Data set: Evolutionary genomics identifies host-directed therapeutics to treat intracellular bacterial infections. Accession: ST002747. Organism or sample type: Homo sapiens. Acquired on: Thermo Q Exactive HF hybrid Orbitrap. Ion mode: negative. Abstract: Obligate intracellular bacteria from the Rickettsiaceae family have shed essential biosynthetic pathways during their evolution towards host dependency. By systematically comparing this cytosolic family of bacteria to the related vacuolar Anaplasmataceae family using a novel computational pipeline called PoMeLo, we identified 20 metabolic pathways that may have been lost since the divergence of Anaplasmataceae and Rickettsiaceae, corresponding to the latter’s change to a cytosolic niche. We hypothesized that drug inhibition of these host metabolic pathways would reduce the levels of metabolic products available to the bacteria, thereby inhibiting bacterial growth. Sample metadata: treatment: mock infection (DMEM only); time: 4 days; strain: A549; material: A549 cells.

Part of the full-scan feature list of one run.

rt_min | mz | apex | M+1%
3.49 | 671.4670 | 2.8e5 | -
3.49 | 753.5251 | 2.7e5 | -
3.49 | 233.1543 | 2.7e5 | -
3.49 | 457.2297 | 2.6e5 | -
3.50 | 265.1480 | 1.8e6 | -
3.50 | 468.3152 | 1.7e6 | 34
3.50 | 729.6264 | 1.6e6 | 48
3.50 | 490.3212 | 1.5e6 | 36
3.50 | 574.3496 | 1.4e6 | 32
3.50 | 589.5186 | 1.4e6 | 35
3.50 | 311.1686 | 1.3e6 | -
3.50 | 379.2524 | 1.2e6 | 23
3.50 | 687.5792 | 1.2e6 | 47
3.50 | 329.2698 | 9.6e5 | -
3.50 | 325.1843 | 9.0e5 | -
3.50 | 358.1513 | 8.0e5 | -
3.50 | 383.1892 | 8.0e5 | -
3.50 | 236.1051 | 7.2e5 | -
3.50 | 776.5096 | 7.0e5 | 43
3.50 | 419.3198 | 6.9e5 | -
3.50 | 309.1733 | 5.8e5 | -
3.50 | 226.0540 | 5.6e5 | -
3.50 | 586.3277 | 5.0e5 | -
3.50 | 441.2532 | 5.0e5 | -
3.50 | 344.1355 | 4.7e5 | -
3.50 | 561.3038 | 4.7e5 | 48
3.50 | 472.2404 | 3.7e5 | -
3.50 | 287.9943 | 3.5e5 | -
3.50 | 429.3223 | 3.3e5 | -
3.50 | 439.2844 | 3.2e5 | -
3.50 | 369.3374 | 3.2e5 | -
3.50 | 271.2279 | 3.2e5 | -
3.50 | 465.3254 | 3.2e5 | -
3.50 | 292.1919 | 3.0e5 | -
3.50 | 835.5185 | 2.3e5 | -
3.50 | 332.2700 | 2.3e5 | -
3.50 | 425.2760 | 2.3e5 | -
3.50 | 328.1687 | 2.1e5 | -
3.50 | 359.2956 | 1.7e6 | -
3.50 | 675.3906 | 8.6e5 | 57
3.50 | 481.3310 | 8.3e5 | -
3.50 | 298.1298 | 8.3e5 | -
3.50 | 433.3354 | 7.6e5 | -
3.50 | 310.2025 | 6.7e5 | -
3.50 | 221.1542 | 6.2e5 | -
3.50 | 445.3542 | 4.9e5 | -
3.50 | 529.2733 | 4.5e5 | -
3.50 | 297.1528 | 4.4e5 | -
3.50 | 352.2130 | 4.3e5 | -
3.50 | 250.1447 | 4.1e5 | -
3.50 | 515.2579 | 3.9e5 | -
3.50 | 437.2909 | 3.5e5 | -
3.50 | 341.2228 | 3.1e5 | -
3.50 | 672.4171 | 2.9e5 | -
3.50 | 826.5262 | 2.9e5 | -
3.50 | 419.2946 | 2.8e5 | -
3.50 | 295.2277 | 2.8e5 | -
3.50 | 405.3041 | 2.7e5 | -
3.50 | 576.4643 | 2.6e5 | -
3.50 | 582.4018 | 2.6e5 | -
3.50 | 770.4988 | 2.6e5 | -
3.50 | 387.2755 | 2.5e5 | -
3.51 | 301.7862 | 5.5e5 | -
3.51 | 933.5368 | 4.9e5 | -
3.51 | 228.0697 | 4.8e5 | -
3.51 | 998.1682 | 4.7e5 | -
3.51 | 301.7961 | 4.0e5 | -
3.51 | 241.2171 | 3.8e5 | -
3.52 | 441.3375 | 1.0e6 | 42
3.52 | 774.2780 | 2.2e5 | -
3.52 | 796.5142 | 1.8e5 | -
3.53 | 903.5618 | 1.1e6 | 50
3.53 | 518.3616 | 5.4e5 | 25
3.53 | 383.3167 | 2.6e5 | -
3.55 | 476.3417 | 2.9e5 | -
3.56 | 540.3181 | 3.4e5 | -
3.56 | 490.3576 | 2.5e5 | -
3.56 | 951.5451 | 2.0e5 | -
3.57 | 802.5259 | 3.2e5 | 45
3.57 | 762.5090 | 2.3e5 | 61
3.57 | 661.4402 | 1.9e5 | 40
3.57 | 405.2678 | 3.4e5 | -
3.57 | 642.5582 | 3.3e5 | -
3.57 | 494.3312 | 2.9e5 | -
3.57 | 776.5470 | 1.9e5 | 55
3.58 | 789.4728 | 1.5e6 | 51
3.58 | 641.5557 | 4.6e5 | -
3.58 | 473.2854 | 2.6e5 | 35
3.59 | 469.3536 | 4.8e5 | 30
3.59 | 445.3094 | 2.8e5 | -
3.59 | 455.3383 | 2.0e5 | -
3.60 | 790.5620 | 3.0e5 | -
3.60 | 347.2955 | 3.0e5 | -
3.60 | 803.4745 | 2.0e5 | -
3.60 | 715.4561 | 5.2e5 | 39
3.61 | 792.5773 | 1.1e6 | 44
3.62 | 903.5614 | 7.5e5 | 45
3.62 | 778.5612 | 6.4e5 | 47
3.62 | 842.5932 | 2.8e5 | -
3.63 | 901.5466 | 9.2e5 | 50
3.63 | 1326.7541 | 2.7e5 | 88
3.64 | 815.4887 | 1.2e6 | 49
3.65 | 691.4566 | 1.2e6 | 42
3.65 | 757.2802 | 5.8e5 | -
3.65 | 1012.1846 | 5.2e5 | 35
3.65 | 927.5378 | 1.2e6 | 53
3.65 | 738.5092 | 8.6e5 | 43
3.65 | 463.2652 | 6.0e5 | 51
3.65 | 694.2842 | 4.6e5 | -
3.65 | 630.3706 | 2.4e5 | -
3.65 | 393.2846 | 2.0e5 | -
3.66 | 774.2773 | 7.1e5 | 33
3.66 | 933.4917 | 6.7e5 | 52
3.66 | 1029.5100 | 4.8e5 | 53
3.66 | 507.3752 | 3.8e5 | -
3.66 | 1015.4952 | 2.5e5 | 45
3.66 | 465.3256 | 2.3e5 | -
3.67 | 500.3783 | 1.7e6 | 29
3.67 | 608.3940 | 9.4e5 | 25
3.67 | 1123.6753 | 5.1e5 | 103
3.67 | 950.4793 | 4.6e5 | 74
3.67 | 389.3062 | 3.3e5 | -
3.67 | 688.4929 | 2.5e5 | -
3.68 | 923.4628 | 2.2e5 | -
3.68 | 772.5147 | 2.3e5 | -
3.69 | 873.4908 | 1.0e6 | 35
3.69 | 297.2798 | 5.8e5 | 23
3.69 | 617.3659 | 2.0e5 | -
3.70 | 552.1841 | 1.2e6 | 24
3.70 | 301.7918 | 5.0e5 | -
3.70 | 859.4759 | 3.1e5 | 50
3.70 | 955.4943 | 2.8e5 | -
3.71 | 741.4724 | 1.0e6 | 43
3.71 | 1352.7692 | 3.9e5 | 94
3.71 | 645.4512 | 2.3e5 | -
3.71 | 803.4741 | 2.0e5 | -
3.71 | 689.2170 | 3.6e5 | -
3.71 | 788.5099 | 1.8e5 | -
3.72 | 853.5027 | 2.1e5 | 44
3.73 | 903.5621 | 1.4e6 | 49
3.73 | 792.5379 | 3.2e5 | 36
3.73 | 876.4653 | 3.1e5 | -
3.73 | 673.2216 | 2.1e5 | 34
3.73 | 802.3089 | 2.1e5 | -
3.73 | 301.7864 | 1.9e5 | -
3.74 | 1149.6911 | 5.5e5 | 59
3.74 | 690.4727 | 3.0e5 | -
3.75 | 423.3270 | 3.3e5 | 31
3.75 | 638.4412 | 2.3e5 | -
3.75 | 676.4566 | 2.1e5 | -
3.75 | 917.5410 | 2.0e5 | -
3.76 | 424.3799 | 2.7e5 | -
3.76 | 506.3607 | 5.9e5 | 36
3.76 | 373.3114 | 2.2e5 | -
3.77 | 301.7912 | 3.4e5 | -
3.77 | 799.4756 | 2.7e5 | -
3.77 | 806.5935 | 2.4e5 | 51
3.77 | 651.4449 | 2.2e5 | -
3.79 | 664.4571 | 8.9e5 | 40
3.79 | 806.5537 | 5.2e5 | 58
3.79 | 401.3269 | 2.5e5 | -
3.79 | 411.3270 | 2.1e5 | -
3.79 | 297.2797 | 1.2e6 | 17
3.79 | 650.4410 | 6.7e5 | -
3.79 | 981.5105 | 2.9e5 | 52
3.79 | 886.4953 | 2.1e5 | -
3.80 | 729.2848 | 5.0e5 | 37
3.80 | 1026.1987 | 4.3e5 | 38
3.80 | 902.4812 | 3.1e5 | 48
3.80 | 818.5948 | 2.8e5 | -
3.80 | 826.5239 | 2.5e5 | 36
3.80 | 923.5082 | 2.4e5 | 57
3.81 | 446.3488 | 2.3e5 | -
3.81 | 726.3098 | 2.1e5 | -
3.82 | 536.3725 | 1.5e6 | 33
3.82 | 885.4921 | 3.3e5 | -
3.82 | 779.4722 | 9.6e5 | 40
3.82 | 618.2714 | 7.0e5 | 32
3.82 | 384.3565 | 6.5e5 | 16
3.82 | 301.7863 | 2.9e5 | -
3.83 | 899.5066 | 1.4e6 | 48
3.83 | 764.5241 | 3.2e5 | 56
3.83 | 301.7949 | 2.7e5 | -
3.83 | 879.5052 | 2.2e5 | 63
3.84 | 705.5203 | 7.8e5 | 39
3.84 | 690.4725 | 6.6e5 | 32
3.84 | 691.5047 | 6.2e5 | 31
3.84 | 745.2803 | 5.0e5 | 24
3.84 | 325.3112 | 2.8e5 | 32
3.84 | 746.4978 | 2.7e5 | -
3.84 | 736.4943 | 2.2e5 | -
3.84 | 921.4897 | 2.2e5 | -
3.85 | 771.2956 | 5.7e5 | 43
3.85 | 590.4071 | 5.7e5 | 45
3.85 | 829.4911 | 5.5e5 | 49
3.85 | 708.3003 | 5.1e5 | 29
3.85 | 676.4570 | 3.7e5 | 46
3.85 | 495.4424 | 2.4e5 | -
3.85 | 802.5250 | 2.3e5 | 53
3.85 | 780.5189 | 2.0e5 | -
3.86 | 593.4067 | 1.7e6 | 43
3.86 | 610.3968 | 1.1e6 | 38
3.86 | 583.3776 | 1.0e6 | 44
3.86 | 323.2954 | 4.5e5 | -
3.86 | 717.2484 | 2.4e5 | -
3.86 | 409.3687 | 2.1e5 | 37
3.87 | 887.4931 | 3.3e5 | -
3.87 | 825.4913 | 2.8e5 | -
3.88 | 745.4943 | 9.2e5 | -
3.88 | 397.3323 | 4.7e5 | 26
3.88 | 1137.6904 | 3.2e5 | 56
3.88 | 780.5409 | 2.2e5 | -
3.89 | 488.3782 | 5.6e5 | 27
3.89 | 952.4966 | 2.1e5 | -
3.89 | 935.5080 | 1.9e5 | 49
3.90 | 949.5222 | 8.2e5 | 68
3.90 | 704.4523 | 6.9e5 | 45
3.90 | 727.2694 | 4.4e5 | -
3.90 | 802.3093 | 2.7e5 | -
3.90 | 1031.5258 | 2.5e5 | -
3.90 | 792.5774 | 2.4e5 | 54
3.90 | 794.5934 | 2.4e5 | 59
3.90 | 888.4975 | 1.9e5 | -
3.90 | 518.3523 | 8.9e5 | 33
3.90 | 459.3272 | 2.9e5 | 41
3.91 | 588.4041 | 4.1e5 | 36
3.91 | 562.2248 | 3.9e5 | -
3.91 | 594.4513 | 1.8e5 | -
3.92 | 1169.7174 | 2.8e5 | 45
3.92 | 677.3919 | 1.8e5 | -
3.92 | 925.5226 | 4.4e5 | 63
3.94 | 717.5200 | 1.6e6 | 37
3.94 | 818.5936 | 5.8e5 | 44
3.94 | 691.4568 | 4.1e5 | 50
3.94 | 901.5489 | 2.9e5 | 58
3.94 | 646.3123 | 2.6e5 | -
3.95 | 726.2661 | 1.1e6 | -
3.95 | 465.4313 | 5.0e5 | 36
3.95 | 740.5251 | 3.4e5 | 57
3.95 | 804.5782 | 2.9e5 | 52
3.96 | 625.4154 | 4.4e5 | -
3.96 | 559.3474 | 3.2e5 | 43
3.96 | 708.4833 | 3.2e5 | 52
3.96 | 851.5067 | 2.3e5 | 55
3.96 | 641.4109 | 4.7e5 | 42
3.96 | 806.5561 | 4.3e5 | -
3.96 | 425.3638 | 3.5e5 | 40
3.97 | 731.4859 | 4.4e5 | 64
3.97 | 792.5416 | 2.4e5 | -
3.97 | 443.3532 | 2.0e5 | -
3.98 | 820.6093 | 8.6e5 | 49
3.98 | 1040.2156 | 4.6e5 | 24
3.98 | 806.5917 | 4.4e5 | 51
3.98 | 349.3113 | 4.1e5 | 30
3.98 | 772.5136 | 2.7e5 | -
3.98 | 738.5102 | 1.8e5 | -
3.98 | 693.4725 | 9.9e5 | 48
3.98 | 568.3498 | 3.3e5 | -
3.98 | 673.4820 | 2.9e5 | -
3.98 | 820.5713 | 2.9e5 | -
3.98 | 913.5095 | 2.4e5 | -
3.99 | 834.5875 | 4.7e5 | 54
3.99 | 504.3733 | 3.2e5 | -
3.99 | 1167.7020 | 1.9e5 | 79
3.99 | 957.5102 | 1.9e5 | -
4.00 | 471.3691 | 3.1e5 | -
4.00 | 339.3267 | 2.2e5 | -
4.00 | 878.4821 | 2.0e5 | 58
4.01 | 624.4619 | 7.1e5 | 42
4.01 | 875.5063 | 6.4e5 | 64
4.01 | 610.4462 | 5.9e5 | 30
4.01 | 919.5570 | 3.1e5 | 44
4.01 | 457.3537 | 2.1e5 | -
4.01 | 861.4920 | 2.1e5 | 46
4.01 | 800.5101 | 2.0e5 | -
4.01 | 1516.8388 | 2.0e5 | 116
4.02 | 492.3828 | 4.5e5 | 28
4.03 | 781.5040 | 6.2e5 | 49
4.03 | 717.2490 | 2.5e5 | -
4.03 | 714.5095 | 2.1e5 | -
4.03 | 768.2770 | 2.0e5 | -
4.03 | 488.3782 | 1.8e5 | -
4.04 | 730.4681 | 1.4e6 | 39
4.04 | 716.5243 | 5.5e5 | -
4.04 | 767.4884 | 4.0e5 | 44
4.04 | 582.3652 | 2.9e5 | -
4.04 | 734.4991 | 9.6e5 | 47
4.04 | 726.2663 | 8.9e5 | 37
4.04 | 903.5654 | 4.6e5 | 76
4.04 | 905.5188 | 2.4e5 | -
4.05 | 802.3093 | 6.9e5 | 29
4.05 | 780.4830 | 3.1e5 | -
4.05 | 832.5713 | 2.5e5 | -
4.05 | 506.2708 | 2.1e5 | -
4.05 | 522.3924 | 2.1e5 | -
4.06 | 1355.2874 | 3.8e5 | -
4.06 | 1436.7872 | 3.4e5 | 78
4.06 | 706.9004 | 2.7e5 | -
4.06 | 766.5403 | 2.6e5 | -
4.06 | 411.3480 | 2.5e5 | -
4.06 | 818.5566 | 2.1e5 | -
4.06 | 983.5256 | 2.0e5 | -
4.07 | 301.7874 | 7.1e5 | -
4.07 | 465.4310 | 2.4e5 | -
4.08 | 901.5218 | 1.6e6 | 56
4.08 | 919.4460 | 6.7e5 | 64
4.08 | 722.3155 | 6.4e5 | 29
4.08 | 1540.0111 | 5.7e5 | 119
4.08 | 887.5073 | 4.6e5 | 62
4.08 | 1590.0241 | 3.8e5 | 78
4.09 | 757.5043 | 8.0e5 | 46
4.09 | 397.3687 | 3.3e5 | -
4.09 | 785.3118 | 2.3e5 | -
4.09 | 834.3037 | 2.3e5 | -
4.09 | 280.2362 | 1.8e5 | -
4.10 | 1566.0269 | 8.4e5 | 84
4.10 | 1233.7101 | 6.4e5 | -
4.10 | 304.2363 | 2.7e5 | -
4.10 | 1219.6926 | 2.2e5 | -
4.10 | 903.5268 | 2.0e5 | -
4.10 | 550.3884 | 1.8e5 | -
4.10 | 434.3383 | 1.8e5 | -
4.11 | 301.7967 | 4.5e5 | -
4.11 | 904.4964 | 2.9e5 | -
4.11 | 1144.6519 | 2.8e5 | -
4.11 | 505.3971 | 2.4e5 | -
4.11 | 505.3533 | 1.9e5 | -
4.12 | 705.5206 | 6.2e5 | 39
4.12 | 310.2025 | 2.5e5 | -
4.12 | 719.5347 | 7.9e5 | 41
4.12 | 782.5365 | 7.1e5 | -
4.12 | 1234.7116 | 5.0e5 | 48
4.13 | 301.7928 | 7.1e5 | -
4.13 | 1143.6479 | 4.0e5 | -
4.13 | 1492.0131 | 3.7e5 | -
4.13 | 331.2669 | 2.5e5 | -
4.13 | 559.3476 | 2.4e5 | -
4.14 | 807.5210 | 1.3e6 | 59
4.14 | 827.5065 | 6.9e5 | -
4.15 | 732.5196 | 3.2e5 | -
4.15 | 617.4195 | 7.3e5 | 36
4.15 | 413.3426 | 5.2e5 | -
4.15 | 633.3442 | 5.2e5 | -
4.15 | 978.5971 | 3.9e5 | 58
4.15 | 841.5252 | 2.6e5 | -
4.16 | 756.4836 | 1.2e6 | -
4.16 | 915.6021 | 3.1e5 | 70
4.16 | 738.5098 | 2.6e5 | -
4.16 | 533.3882 | 2.5e5 | -
4.16 | 626.5109 | 2.3e5 | -
4.16 | 1592.0434 | 2.2e5 | 82
4.16 | 242.1760 | 1.8e5 | -
4.17 | 754.5043 | 3.5e5 | 41
4.17 | 365.3425 | 2.2e5 | -
4.17 | 846.6203 | 2.0e5 | -
4.17 | 418.3259 | 1.8e5 | -
4.18 | 783.5206 | 7.5e5 | 74
4.18 | 778.5155 | 6.5e5 | 58
4.18 | 555.4021 | 3.5e5 | -
4.18 | 1054.2311 | 3.3e5 | -
4.18 | 630.3696 | 2.8e5 | -
4.18 | 813.4918 | 2.7e5 | -
4.18 | 736.4996 | 2.2e5 | -
4.18 | 726.2659 | 7.8e5 | 25
4.18 | 507.3791 | 4.4e5 | -
4.18 | 913.5109 | 4.1e5 | -
4.18 | 714.2742 | 3.8e5 | -
4.18 | 672.4165 | 3.6e5 | -
4.19 | 820.5728 | 1.4e6 | 43
4.19 | 717.2488 | 5.7e5 | -
4.19 | 828.5091 | 3.8e5 | -
4.19 | 700.2584 | 3.4e5 | -
4.20 | 940.5694 | 1.3e6 | 55
4.21 | 698.2796 | 4.5e5 | -
4.21 | 701.2541 | 4.3e5 | -
4.21 | 842.5211 | 2.1e5 | -
4.21 | 654.3036 | 1.8e5 | -
4.21 | 692.4884 | 3.3e5 | -
4.21 | 963.5238 | 1.8e5 | -
4.22 | 734.5005 | 1.0e6 | 38
4.22 | 706.4674 | 6.1e5 | 37
4.22 | 684.2636 | 3.3e5 | -
4.22 | 824.5431 | 1.8e5 | -
4.23 | 1356.8016 | 6.8e5 | 65
4.23 | 867.5405 | 6.1e5 | 53
4.23 | 777.5782 | 2.5e5 | -
4.24 | 643.4358 | 1.3e6 | 39
4.24 | 757.3164 | 6.1e5 | 41
4.24 | 758.5360 | 2.3e5 | -
4.24 | 818.5577 | 2.0e5 | -
4.24 | 1518.0263 | 1.9e5 | -
4.24 | 806.4995 | 1.5e6 | -
4.24 | 740.3262 | 4.3e5 | -
4.24 | 832.5724 | 3.3e5 | -
4.24 | 785.5249 | 1.9e5 | -
4.24 | 731.5370 | 1.8e5 | -
4.25 | 754.3415 | 4.4e5 | -
4.25 | 839.5078 | 3.0e5 | -
4.25 | 889.5083 | 2.6e5 | -
4.26 | 437.2908 | 2.3e5 | -
